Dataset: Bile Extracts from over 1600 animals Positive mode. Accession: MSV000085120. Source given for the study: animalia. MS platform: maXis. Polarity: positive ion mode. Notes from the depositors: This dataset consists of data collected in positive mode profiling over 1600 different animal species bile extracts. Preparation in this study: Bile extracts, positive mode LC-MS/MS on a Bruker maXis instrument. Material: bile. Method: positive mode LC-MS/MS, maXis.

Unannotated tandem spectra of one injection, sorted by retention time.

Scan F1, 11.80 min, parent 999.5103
```text
146.987 17
286.989 100
287.996 10
304.995 14
308.962 12
326.986 10
349.209 8
485.202 9
671.652 7
773.488 7
796.607 7
859.602 7
931.321 8
931.516 58
932.440 7
932.530 46
933.535 24
996.730 7
```

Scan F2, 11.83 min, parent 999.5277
```text
146.985 19
286.994 81
287.994 17
305.010 12
308.971 26
309.953 8
316.125 8
326.975 13
670.576 8
782.551 10
795.571 7
796.507 8
810.609 8
931.532 100
932.539 46
933.492 12
933.544 18
997.827 13
```

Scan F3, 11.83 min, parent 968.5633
```text
146.988 28
494.273 18
627.527 14
630.261 9
649.504 31
649.532 42
650.486 12
650.523 21
651.517 9
773.494 35
774.516 14
782.551 14
832.481 11
832.582 100
833.508 13
833.589 58
834.612 10
901.659 17
```

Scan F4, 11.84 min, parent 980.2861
```text
149.049 11
167.057 31
225.044 32
239.095 85
240.096 22
241.093 16
299.060 100
300.063 16
301.060 12
355.069 55
356.070 21
359.025 49
360.026 11
415.039 16
429.086 35
430.082 13
503.103 18
504.104 13
```

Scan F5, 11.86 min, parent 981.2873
```text
167.055 44
225.042 38
239.095 95
240.095 25
295.106 21
299.063 100
300.062 32
301.057 23
355.070 86
356.067 30
359.026 74
360.032 27
361.027 18
373.081 18
415.039 21
429.091 67
430.086 24
503.096 17
```

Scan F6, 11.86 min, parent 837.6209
```text
146.983 68
164.998 9
184.076 100
185.076 7
494.282 13
631.572 7
632.562 8
650.505 19
651.529 12
653.530 17
654.537 10
774.520 9
775.504 8
777.539 10
833.589 15
834.583 11
835.599 9
837.624 9
```

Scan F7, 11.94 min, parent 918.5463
```text
135.120 7
146.983 78
226.950 15
472.299 17
577.470 9
577.513 16
599.507 32
600.504 15
645.612 7
723.488 54
724.484 20
782.563 100
783.569 46
784.577 17
915.680 9
915.727 9
916.662 11
916.704 10
```

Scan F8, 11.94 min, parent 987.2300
```text
167.057 21
225.042 13
239.096 30
240.100 18
299.058 17
300.063 13
301.058 17
355.068 16
356.068 17
357.068 13
359.029 15
360.029 14
599.488 14
782.569 60
783.526 13
783.575 29
985.237 100
987.232 84
```

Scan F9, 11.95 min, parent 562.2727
```text
494.283 100
495.289 42
496.278 7
559.520 12
560.529 7
```

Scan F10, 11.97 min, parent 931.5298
```text
283.022 7
286.991 100
287.994 11
305.002 12
485.202 4
931.532 41
```

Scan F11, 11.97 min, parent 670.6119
```text
95.093 4
135.005 6
283.274 3
311.267 4
311.296 4
312.309 4
494.264 6
670.612 100
```

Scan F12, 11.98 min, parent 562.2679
```text
492.243 5
494.200 11
494.286 100
495.209 10
495.294 39
496.242 5
496.292 8
559.522 4
560.523 9
```

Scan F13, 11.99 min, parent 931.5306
```text
135.118 4
146.985 5
286.990 100
287.997 8
305.000 7
931.524 34
```

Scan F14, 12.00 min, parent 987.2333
```text
146.984 20
167.059 16
225.039 14
239.099 24
299.063 19
300.053 14
355.065 13
357.065 26
359.035 20
361.021 15
431.092 15
432.094 15
723.493 19
782.566 71
783.571 24
784.581 17
985.242 100
987.243 65
```

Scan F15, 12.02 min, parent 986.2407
```text
146.981 19
167.057 35
225.045 41
239.094 67
240.097 34
299.066 63
300.063 25
301.055 33
355.068 26
356.068 28
357.061 37
359.026 41
360.029 26
361.026 28
429.087 22
782.569 66
783.569 33
986.237 100
```

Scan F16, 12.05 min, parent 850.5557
```text
109.101 5
146.984 100
158.965 5
164.992 6
184.073 16
577.517 35
578.515 13
599.502 38
600.498 15
602.514 5
721.481 5
723.495 49
724.500 16
725.497 12
782.563 97
783.571 37
784.495 8
784.579 13
```

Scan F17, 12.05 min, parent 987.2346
```text
146.983 17
227.044 13
239.097 31
241.095 12
299.066 12
300.063 13
301.060 15
356.053 14
359.026 14
431.091 17
600.501 15
723.503 21
782.567 67
783.576 36
784.576 12
985.124 13
985.235 100
987.232 84
```

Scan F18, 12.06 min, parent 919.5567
```text
146.982 71
286.119 8
472.310 16
577.505 24
578.515 9
599.507 31
600.499 23
723.399 12
723.503 44
724.497 30
782.409 9
782.490 20
782.565 100
783.570 54
784.496 9
784.583 24
917.587 9
917.685 29
```

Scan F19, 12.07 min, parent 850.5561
```text
146.983 100
164.992 8
184.073 22
265.255 6
467.242 6
577.520 20
578.531 7
599.494 38
600.507 19
601.517 8
723.495 52
724.495 14
780.551 6
782.562 83
783.447 7
783.568 44
784.484 6
784.575 13
```

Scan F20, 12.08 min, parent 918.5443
```text
146.984 71
226.954 9
286.995 11
577.514 15
599.504 30
600.514 12
601.490 10
723.488 55
724.478 16
780.547 9
782.399 13
782.456 12
782.565 100
783.574 40
784.555 16
784.602 16
832.560 7
916.675 7
```

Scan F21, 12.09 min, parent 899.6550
```text
146.982 20
494.268 4
495.283 3
627.516 6
649.428 4
649.513 35
650.511 10
751.516 3
773.418 6
773.506 34
774.503 15
828.545 3
832.415 7
832.586 44
833.582 19
834.550 5
834.589 8
899.654 100
```

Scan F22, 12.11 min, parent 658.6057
```text
494.277 2
641.547 2
656.307 2
658.606 100
```

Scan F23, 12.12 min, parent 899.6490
```text
146.985 21
341.292 3
495.301 3
599.478 3
627.517 5
649.506 19
650.525 11
651.516 3
773.515 18
774.502 7
774.534 7
832.472 3
832.583 36
833.390 3
833.530 7
833.586 12
834.591 4
899.653 100
```

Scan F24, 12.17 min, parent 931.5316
```text
283.021 11
286.990 100
287.992 7
305.001 12
931.530 40
```

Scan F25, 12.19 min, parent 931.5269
```text
283.017 8
286.988 100
287.992 8
304.999 9
931.526 41
```

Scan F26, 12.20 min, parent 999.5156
```text
226.951 8
286.932 4
286.988 80
287.996 6
289.003 4
304.998 7
308.972 13
326.974 12
810.588 4
931.356 5
931.525 100
932.532 44
933.529 15
```

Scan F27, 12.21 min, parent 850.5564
```text
146.982 85
164.994 6
184.077 8
226.950 12
286.990 5
577.514 21
578.521 10
599.497 44
600.504 20
601.515 8
723.490 52
724.502 20
725.502 9
782.566 100
783.567 45
784.486 7
784.573 19
785.578 6
```

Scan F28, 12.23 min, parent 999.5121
```text
146.986 10
158.965 15
200.950 6
226.953 53
286.988 100
304.998 9
308.973 14
326.981 11
336.922 6
362.927 9
430.909 9
608.850 5
745.483 6
782.565 12
931.530 90
932.528 51
933.515 10
934.560 8
```

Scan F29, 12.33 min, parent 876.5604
```text
146.984 100
184.071 18
200.957 16
226.949 13
286.982 11
603.540 11
605.548 12
625.520 30
626.510 11
627.519 21
749.499 29
750.530 11
751.516 24
808.581 49
809.575 28
810.507 13
810.597 53
811.607 22
```

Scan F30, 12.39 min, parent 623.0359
```text
287.948 8
289.941 8
331.953 9
351.966 6
393.970 28
395.968 8
413.979 17
415.973 12
455.981 22
457.979 6
475.948 12
475.994 22
477.989 44
478.978 6
540.007 100
541.006 13
558.012 29
623.033 91
```
